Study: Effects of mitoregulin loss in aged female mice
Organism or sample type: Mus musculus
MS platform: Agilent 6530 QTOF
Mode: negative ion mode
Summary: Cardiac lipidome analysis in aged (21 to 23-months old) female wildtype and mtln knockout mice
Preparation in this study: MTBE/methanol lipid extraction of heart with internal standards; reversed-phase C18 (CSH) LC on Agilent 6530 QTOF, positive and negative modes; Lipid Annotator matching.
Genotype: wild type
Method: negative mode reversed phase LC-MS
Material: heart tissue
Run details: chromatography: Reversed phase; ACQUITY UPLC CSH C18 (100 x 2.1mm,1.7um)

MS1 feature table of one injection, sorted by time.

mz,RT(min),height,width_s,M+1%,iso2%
130.0,13.21,2.7e2,5,-,-
855.6,13.22,3.3e2,37,-,-
802.6,13.28,3.5e2,19,-,-
1402.0,13.36,5.2e2,7,83,-
1450.0,13.40,3.7e2,7,81,-
1477.0,13.40,2.4e2,3,-,-
1480.0,13.46,5.1e2,6,91,-
763.5,13.53,2.9e2,6,-,-
230.0,13.54,4.4e2,12,-,-
491.4,13.58,3.1e2,6,-,-
379.3,13.59,3.5e2,11,-,-
378.3,13.60,3.5e2,12,-,-
175.0,13.60,3.0e2,9,-,-
585.3,13.60,3.0e2,9,-,-
249.0,13.61,4.7e2,11,-,-
976.8,13.62,4.6e2,4,91,-
130.0,13.64,5.2e2,16,-,-
802.6,13.68,2.9e2,14,-,-
1430.0,13.77,3.1e2,6,-,-
491.4,13.86,2.6e2,6,-,-
194.9,13.91,4.1e2,18,-,-
746.5,13.94,3.1e2,23,-,-
378.3,13.97,4.6e2,18,-,-
379.3,13.98,3.9e2,28,-,-
175.0,13.98,3.5e2,9,-,-
179.1,14.02,5.3e2,16,-,-
103.0,14.04,3.2e2,10,-,-
491.4,14.06,3.4e2,16,-,-
958.9,14.19,4.3e2,4,61,-
194.9,14.19,3.7e2,16,-,-
378.3,14.38,4.6e2,9,-,-
491.4,14.39,3.9e2,11,-,-
379.3,14.41,4.1e2,39,-,-
233.0,14.41,3.1e2,6,-,-
103.0,14.45,4.0e2,9,-,-
194.9,14.50,3.2e2,15,-,-
986.9,14.54,3.4e2,3,-,-
378.3,14.55,3.4e2,4,-,-
262.9,14.55,2.7e2,7,-,-
805.6,14.56,2.4e2,4,-,-
